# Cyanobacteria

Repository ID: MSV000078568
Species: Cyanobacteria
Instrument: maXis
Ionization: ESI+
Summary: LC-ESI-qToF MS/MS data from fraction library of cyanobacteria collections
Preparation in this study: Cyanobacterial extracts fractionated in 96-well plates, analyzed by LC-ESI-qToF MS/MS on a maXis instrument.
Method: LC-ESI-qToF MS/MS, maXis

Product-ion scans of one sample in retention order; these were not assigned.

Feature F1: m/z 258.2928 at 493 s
256.264 100
189.163 42
202.986 21
167.149 20
231.761 20
178.994 20
185.138 20
161.139 19
121.098 18
198.923 17
187.971 17
187.038 17
123.088 16
123.114 16

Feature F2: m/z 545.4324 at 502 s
543.326 100
460.664 96
476.841 96
306.147 92
340.943 90
128.948 88
228.061 88
243.952 85
327.247 83
356.854 83
304.154 81
137.134 79
424.897 79
191.102 77

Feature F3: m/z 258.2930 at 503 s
256.259 100
256.298 58
159.115 28
226.147 27
254.951 27
234.941 27
146.101 26
141.094 26
187.087 26
113.062 24
196.988 24
238.250 24
233.056 23
135.052 22

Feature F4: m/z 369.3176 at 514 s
367.250 100
367.339 84
191.146 72
367.441 72
170.036 68
214.913 64
331.242 57
257.115 56
212.205 55
175.150 53
187.147 53
367.303 53
236.141 52
354.954 52

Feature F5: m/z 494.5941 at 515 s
288.924 100
226.946 85
381.300 58
442.345 40
254.147 38
430.914 38
347.112 34
453.215 33
283.135 31
427.740 30
349.166 28
166.088 28
426.132 26
290.154 26

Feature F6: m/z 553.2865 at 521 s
551.384 100
421.079 91
403.264 85
272.940 81
391.036 81
119.085 79
362.828 79
320.225 78
288.925 74
419.175 74
439.258 72
128.956 71
250.128 71
321.752 71

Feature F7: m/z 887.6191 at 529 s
591.260 100
609.264 62
592.261 39
608.265 30
559.230 30
549.239 28
531.240 28
869.557 27
532.238 25
867.794 22
611.272 21
277.146 20
531.703 20
844.841 19

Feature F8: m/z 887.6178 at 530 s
226.951 100
592.254 76
591.255 68
549.251 66
609.270 54
610.274 51
608.271 45
560.233 41
559.231 41
158.962 35
531.237 34
515.239 33
593.289 33
532.246 31

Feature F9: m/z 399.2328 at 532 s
258.158 100
151.071 57
243.140 52
343.227 50
300.139 41
158.964 35
397.286 34
365.153 30
344.221 29
261.137 28
286.157 24
354.847 24
287.161 23
397.243 23

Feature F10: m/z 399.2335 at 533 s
343.222 100
258.156 79
302.153 60
270.127 59
379.775 57
319.863 54
98.095 49
151.072 49
190.062 48
355.184 46
396.221 45
307.867 41
348.257 41
383.282 40

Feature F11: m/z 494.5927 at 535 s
226.950 100
288.921 67
362.927 46
256.278 38
133.086 33
473.722 32
319.161 30
428.829 30
490.569 30
357.145 28
460.307 28
122.952 28
438.424 28
359.299 27

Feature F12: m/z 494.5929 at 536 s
226.951 100
119.094 35
447.467 32
288.921 31
288.289 30
256.068 30
291.094 30
220.937 28
155.100 26
133.081 25
276.122 25
127.102 25
451.137 24
270.286 24

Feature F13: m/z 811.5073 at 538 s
583.240 100
569.247 69
809.630 67
226.950 57
555.226 56
557.220 47
186.049 44
288.945 44
273.180 43
158.970 38
336.220 38
769.328 38
329.029 38
695.723 38

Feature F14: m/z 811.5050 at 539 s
226.950 100
809.519 41
584.251 40
604.763 36
288.921 35
711.780 35
294.951 32
609.859 32
311.077 32
485.346 32
494.549 32
315.219 31
511.097 31
263.120 30

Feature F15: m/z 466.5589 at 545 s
135.047 100
449.380 95
371.375 93
347.166 89
262.927 86
210.113 82
90.977 81
437.867 81
232.126 75
173.113 74
241.139 74
464.460 74
242.296 72
425.137 68

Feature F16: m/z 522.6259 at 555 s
519.324 100
414.877 96
220.934 92
320.851 74
495.381 74
517.004 74
456.844 72

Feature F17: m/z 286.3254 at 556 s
284.294 100
284.333 7
161.134 6
116.104 5
220.929 5

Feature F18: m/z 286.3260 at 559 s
284.294 100

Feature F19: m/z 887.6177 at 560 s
591.263 100
592.260 62
549.247 40
609.271 40
226.951 39
531.233 35
869.551 32
550.255 26
559.232 25
610.270 25
294.935 21
533.266 20
608.264 18
362.921 17

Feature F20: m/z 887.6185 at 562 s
591.260 100
592.264 40
609.268 33
531.234 28
610.269 27
559.229 19
549.245 18
869.553 16
590.247 14
870.564 14
226.951 11
608.263 10
812.715 10
560.234 10

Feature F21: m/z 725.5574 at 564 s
686.435 100
722.476 87
226.941 86
469.276 84
497.306 67
589.281 63
266.258 60
685.431 59
324.815 58
362.912 57
211.204 54
624.039 54
239.245 53
313.264 53

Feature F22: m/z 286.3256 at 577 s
268.297 100
121.102 75
257.886 65
262.893 64
144.986 61
244.876 60
191.146 56
233.901 56
245.874 56
284.321 56
284.294 53

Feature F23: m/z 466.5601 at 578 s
184.951 100
356.178 100
370.147 89
308.254 87
429.329 87
231.101 85
216.272 83
278.183 83
278.241 83
290.188 83
464.501 81
385.189 77
463.288 77
214.255 75

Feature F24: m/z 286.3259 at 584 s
284.293 100
284.339 57
208.141 53
228.763 52
187.085 49
243.882 49

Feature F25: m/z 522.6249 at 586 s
184.888 100
148.932 82
425.802 82
394.883 76
371.168 75
252.871 73
284.296 71
340.365 71
268.298 69
330.841 67
519.489 67
313.156 65
453.136 64
456.128 64

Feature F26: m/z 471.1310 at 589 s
172.115 100
468.540 46
467.535 36
173.117 28
116.052 26
286.034 25
396.161 17
397.154 17
469.372 15
469.550 14
431.351 14
321.895 13
254.891 12
151.189 12

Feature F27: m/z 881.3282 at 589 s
473.102 100
471.105 92
474.102 29
591.253 26
811.461 20
476.104 19
503.247 16
472.108 16
226.951 15
172.115 15
549.246 14
548.240 13
116.046 13
869.558 12

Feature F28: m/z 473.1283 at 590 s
471.105 100
172.113 32
471.328 15
286.036 8
128.145 8
116.050 7
287.033 5
288.029 5
121.065 5
403.483 5
153.055 4
304.902 4
339.813 4
226.955 4

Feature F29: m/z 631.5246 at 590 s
226.946 100
362.923 75
320.225 70
430.910 65
629.409 54
319.221 53
425.953 53
629.233 52
321.241 47
375.242 44
393.227 44
498.903 42
220.931 41
313.275 41

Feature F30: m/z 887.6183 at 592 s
591.259 100
592.265 42
609.270 41
549.246 26
610.272 22
608.258 20
531.241 19
559.234 17
593.265 16
532.244 13
869.546 12
560.238 11
870.562 10
550.252 9

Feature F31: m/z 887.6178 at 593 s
591.261 100
609.272 45
531.242 33
549.256 31
592.263 28
559.232 26
608.262 20
560.235 17
869.560 16
532.247 14
226.955 13
610.278 13
550.252 12
611.276 11

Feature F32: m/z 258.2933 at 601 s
256.261 100
256.293 23
223.756 17
215.890 16
255.720 13
111.115 12
193.977 11
240.958 11
185.132 10
241.933 10
162.915 10
219.038 9
122.055 9
233.905 9

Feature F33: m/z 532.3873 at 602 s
226.950 100
521.360 80
530.376 80
430.914 61
521.864 50
529.365 50
529.891 45
358.781 39
188.104 34
166.089 32
172.131 32
399.776 29
507.220 29
480.013 28

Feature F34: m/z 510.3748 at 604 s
508.577 100
471.099 14
306.892 12
496.475 10
474.883 10
507.427 10
453.782 9
481.804 9
288.941 8
226.951 8
359.280 8
446.789 8
446.987 8
470.439 8

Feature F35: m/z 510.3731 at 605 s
508.579 100
499.351 16
373.212 12
306.887 11
471.102 11
471.803 10
397.232 10
199.123 10
453.771 9
473.093 9
232.131 8
489.803 8
507.344 8
506.491 8

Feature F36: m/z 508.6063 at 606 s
210.115 100
235.857 79
371.169 79
88.076 74
505.437 74
445.801 69
506.424 67
307.905 66
324.811 66
483.269 66
257.299 64
492.541 64
185.886 62
214.159 62

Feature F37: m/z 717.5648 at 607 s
715.502 100
447.904 82
699.512 48
158.960 43
430.918 38
419.273 34
226.949 33
362.923 32
700.521 32
443.276 31
311.952 28
421.308 24
311.246 22
461.282 22

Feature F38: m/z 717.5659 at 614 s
715.510 100
226.949 21
447.906 21
430.910 20
715.385 14
158.963 13
699.515 12
700.532 10
141.061 10
228.979 10
617.516 10
193.047 10
362.968 9
619.804 9

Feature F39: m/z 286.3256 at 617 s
284.292 100
265.913 30
261.906 26
268.301 24
248.064 18
243.245 18
184.892 17
284.335 17

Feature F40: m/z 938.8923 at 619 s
466.532 100
467.534 28
468.538 11
685.441 9
362.920 8
226.952 7
294.934 7
504.335 6
846.548 6
495.330 6
902.839 6
938.895 6
284.903 5
309.892 5

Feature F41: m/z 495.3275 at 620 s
226.951 100
493.548 16
242.286 14
362.926 14
158.962 13
270.307 12

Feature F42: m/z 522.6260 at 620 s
184.887 100
270.320 53
520.582 49
255.022 45
220.940 44
390.851 41
269.297 39
519.861 38
226.954 36
271.325 36
320.860 35
434.292 32
374.881 31
418.254 30

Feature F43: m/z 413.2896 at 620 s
411.472 100
410.468 60
301.142 58
411.310 58
198.986 50
243.294 46
285.815 43
245.033 41
142.052 37
171.001 32
280.896 32

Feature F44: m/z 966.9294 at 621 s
494.564 100
495.301 64
495.571 30
226.949 17
496.309 15
887.601 7
216.920 7
497.307 7
682.798 6
877.679 6
550.061 6
495.349 6
149.046 5
449.251 5

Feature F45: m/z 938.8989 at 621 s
466.533 100
467.535 22
226.952 15
685.374 13
344.231 9
466.486 9
566.879 9
934.577 9
473.835 8
740.533 8
299.198 8
242.290 8
465.369 8
498.910 8

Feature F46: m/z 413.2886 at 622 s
410.471 100
301.142 74
411.475 72
371.163 42
411.311 41
380.250 30
307.125 29
90.975 23
109.075 22
391.966 22
345.133 21
410.255 21
107.964 19
217.100 19

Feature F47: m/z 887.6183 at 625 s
591.259 100
609.270 58
592.264 44
610.273 28
869.558 27
531.238 26
559.229 24
608.259 19
226.949 15
549.250 14
494.562 10
560.242 10
870.552 10
593.264 10

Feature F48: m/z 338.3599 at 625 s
304.301 100
303.299 98
321.306 98
124.142 72
135.003 70
123.113 69
322.319 67
252.232 66
135.114 64
282.278 64
298.313 64
294.223 61
98.099 59
149.126 59

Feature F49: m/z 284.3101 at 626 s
107.934 100
167.157 96
168.177 90
243.884 88
134.093 80
59.067 74
202.870 74
266.285 74
158.026 72
282.278 68

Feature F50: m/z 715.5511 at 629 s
226.951 100
711.602 42
442.867 39
712.602 26
319.219 23
430.911 22
459.272 21
510.862 20
515.887 20
578.857 19
444.860 19
362.924 18
320.872 17
466.547 17

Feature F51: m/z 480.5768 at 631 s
478.533 100
310.882 98
450.226 88
240.160 79
478.335 79
256.317 75
265.110 73

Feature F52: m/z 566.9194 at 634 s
362.929 100
226.952 77
430.914 51
158.964 23
294.938 18
363.930 13
362.871 9
431.921 9
313.169 8
547.256 8
231.132 8
387.256 8
292.922 8
364.917 8

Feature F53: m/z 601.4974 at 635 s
226.951 100
598.396 84
362.928 61
430.917 46
598.896 40
158.963 40
294.945 40
409.810 29
337.869 28
354.323 26
599.378 25
260.152 25
439.759 25
599.455 22

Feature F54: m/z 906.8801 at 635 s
631.253 100
226.949 86
632.256 48
362.924 46
294.945 45
770.851 42
430.920 41
537.233 29
466.237 28
632.315 27
587.260 24
613.253 22
887.560 18
903.561 18

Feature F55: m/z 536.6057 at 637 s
226.950 100
534.328 83
495.296 83
534.573 69
533.365 66
489.803 65
400.801 58
350.832 57
119.085 53
287.169 52
284.296 50
534.821 50
473.821 49
318.794 48

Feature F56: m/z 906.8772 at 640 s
631.249 100
226.947 32
632.249 32
770.858 29
362.926 28
537.228 25
430.915 20
903.569 19
904.568 18
631.313 17
613.237 16
633.262 16
556.223 14
294.939 13

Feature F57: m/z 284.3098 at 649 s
99.052 100
247.187 95
203.992 93
238.248 93
110.104 91
133.095 91
176.082 84
192.871 80
200.970 80

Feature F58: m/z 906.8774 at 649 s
226.950 100
631.251 55
581.210 45
555.236 44
634.881 43
587.258 37
632.256 37
537.225 34
613.245 31
588.265 18
498.899 18
362.924 15
903.577 15
158.961 15

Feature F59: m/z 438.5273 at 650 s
202.913 100
340.354 89
436.721 88
242.280 84
371.156 68
184.884 67
226.951 65
252.713 65
254.872 65
107.970 63
187.229 63
387.835 63
214.254 61
296.324 61

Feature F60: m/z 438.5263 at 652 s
371.160 100
372.172 79
184.895 71
413.958 71
213.242 66
393.989 66
242.285 63
153.124 56
189.009 53
214.256 51
436.251 51
90.973 50
239.023 50
429.460 50

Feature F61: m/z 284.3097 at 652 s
224.126 100
148.934 94
282.175 90
268.311 86
246.902 84
224.239 82
160.978 80
66.996 78
209.256 78

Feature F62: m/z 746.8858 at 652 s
709.381 100
710.383 32
226.949 22
711.378 22
174.937 9
744.829 8
693.348 7
678.445 6
343.857 6
447.917 5
744.587 5
708.545 5
200.778 5
667.674 5

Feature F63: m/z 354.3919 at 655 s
284.290 100
285.294 39
352.353 39
312.868 35
239.125 29
312.321 25
325.017 25
158.962 25
319.732 25
273.142 23
310.296 23
337.339 23
216.924 21
330.165 21

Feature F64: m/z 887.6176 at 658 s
591.260 100
609.270 47
226.951 40
592.262 38
531.239 26
549.248 22
559.230 20
608.267 17
532.240 16
610.274 16
870.561 14
560.258 14
869.565 14
158.965 11

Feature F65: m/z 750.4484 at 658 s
709.379 100
711.381 44
710.385 32
712.382 18
226.952 10
713.378 7
746.852 7
748.856 5
695.344 4
694.347 4
693.348 4
747.852 4

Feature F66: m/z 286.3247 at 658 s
284.293 100
261.898 22
236.898 19
267.152 18
268.014 17
144.099 16
200.172 15

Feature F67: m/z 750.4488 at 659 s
709.378 100
711.379 46
710.379 37
712.383 9
226.951 7
693.348 5

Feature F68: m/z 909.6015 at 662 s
631.254 100
226.953 55
538.231 46
632.256 46
555.245 45
537.227 43
587.267 42
634.874 38
362.927 36
556.244 35
582.224 33
588.266 31
633.265 31
430.919 30

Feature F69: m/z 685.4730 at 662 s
226.952 100
271.172 92
683.436 80
235.129 64
612.407 59
650.428 55
376.719 54
325.075 53
118.973 51
537.495 51
417.149 49
433.270 49
447.900 49
681.444 49

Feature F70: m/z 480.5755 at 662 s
242.294 100
186.776 98
441.294 93
195.096 88
442.301 84
294.929 82
115.001 75
268.299 75
300.782 75
288.119 72
460.493 70
243.289 67
256.965 67
261.133 65

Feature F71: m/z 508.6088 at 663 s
306.891 100
256.297 80
506.563 68
184.901 65
270.320 61
158.965 59
226.947 58
111.084 56
453.812 54
467.339 54
371.169 51
372.166 50
498.935 50
352.842 47

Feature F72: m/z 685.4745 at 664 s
226.950 100
650.443 67
387.178 41
242.920 40
430.911 40
235.138 39
447.912 39
456.852 39
162.939 38
446.893 38
175.951 37
420.889 37
500.790 37
618.727 37

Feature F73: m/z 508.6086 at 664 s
226.954 100
506.568 84
371.349 77
351.191 71
372.170 69
230.930 67
284.337 64
485.348 63
430.923 60
307.903 57
489.814 57
493.547 57
346.777 56
340.358 54

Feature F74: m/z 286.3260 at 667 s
284.294 100
243.126 24
284.331 18
243.883 15
216.917 14
234.112 13
268.306 13
257.255 12
215.883 12
115.045 11
127.140 11
158.154 11
227.097 11
202.856 10

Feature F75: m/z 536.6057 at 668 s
284.295 100
264.265 94
533.375 59
264.925 55
441.281 52
453.784 50
497.289 50
404.923 49
270.313 48
76.973 47
367.898 47
268.293 46
469.802 46
105.073 45

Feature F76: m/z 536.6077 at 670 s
284.295 100
497.279 68
284.330 64
270.316 52
533.869 52
533.835 50
175.955 49
499.270 49
284.875 45
184.889 43
186.894 43
441.215 43
254.280 42
402.799 41

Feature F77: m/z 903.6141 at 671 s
538.255 100
226.952 67
625.264 63
565.241 62
537.249 44
661.303 36
539.258 35
503.241 32
770.852 30
430.913 29
575.261 28
607.255 25
702.865 25
521.249 24

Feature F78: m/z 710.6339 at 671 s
226.954 100
707.497 78
708.504 39
708.551 36
707.449 33
349.985 32
578.823 30
235.128 30
446.345 30
306.893 29
645.409 29
708.465 29
430.918 28
625.362 28

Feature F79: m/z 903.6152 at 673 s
625.266 100
565.243 87
226.953 75
538.255 75
607.252 75
539.256 69
537.251 66
503.247 63
702.871 47
661.301 42
581.280 41
626.272 41
158.963 40
575.272 34

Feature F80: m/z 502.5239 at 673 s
226.953 100
227.957 62
320.869 44
252.868 41
500.520 41
158.959 39
184.887 39
294.960 35
313.189 30
324.349 29
500.370 27
500.579 26
414.963 23
185.899 23

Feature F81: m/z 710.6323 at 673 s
707.488 100
226.953 77
708.502 74
446.351 66
371.183 62
243.931 58
238.930 54
474.374 54
525.809 53
470.371 50
191.032 49
301.207 46
685.750 46
424.460 44

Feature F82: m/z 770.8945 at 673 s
226.950 100
430.914 29
362.925 28
158.965 21
566.886 19
498.901 18
294.941 16
431.920 16
767.487 14
768.483 14
767.543 13
634.888 11
235.126 11
705.947 10

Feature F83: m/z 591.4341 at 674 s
391.224 100
448.290 40
432.299 32
392.225 28
449.293 22
533.358 20
476.287 18
320.864 15
534.359 13
589.425 12
588.412 12
524.827 11
417.277 10
477.289 10

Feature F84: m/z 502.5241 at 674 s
500.513 100
320.866 76
299.196 39
226.948 33
500.430 27
158.962 25
227.962 25
296.981 24
322.855 23
434.896 23
445.416 23
252.879 22
433.361 22
185.889 21

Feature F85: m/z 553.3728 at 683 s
497.405 100
498.408 42
499.410 14
441.326 11
442.331 6

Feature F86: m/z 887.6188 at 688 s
591.410 100
227.010 67
575.409 66
592.409 42
531.372 36
609.419 35
549.383 34
869.770 32
515.374 28
576.410 25
610.423 25
559.374 23
608.414 23
548.414 22

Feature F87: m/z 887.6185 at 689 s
591.401 100
575.403 61
531.369 53
576.408 50
609.417 45
227.006 39
592.405 34
532.376 29
515.371 28
869.764 20
593.408 19
608.411 19
870.770 19
431.017 18

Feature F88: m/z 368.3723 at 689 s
253.936 100
179.157 90
331.327 87
184.934 80
135.089 79
350.417 56
324.401 53
235.185 51
258.173 50

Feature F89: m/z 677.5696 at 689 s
675.596 100
138.060 66
435.409 55
242.984 50
405.014 39
211.108 38
675.672 35
337.299 32
351.296 30
405.408 30
347.324 29
663.608 29
431.035 29
195.108 27

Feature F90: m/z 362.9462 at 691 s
227.007 100
159.002 68
160.007 10
361.242 9
360.418 9
236.164 8
172.154 8
322.353 7
295.301 6
227.049 6
301.290 6
108.110 6
303.225 6
329.226 6

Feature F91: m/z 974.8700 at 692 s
226.951 100
430.912 53
702.870 50
362.930 37
566.898 31
770.855 31
838.843 24
522.601 19
495.580 16
634.874 15
972.657 15
635.905 14
909.559 14
523.611 13
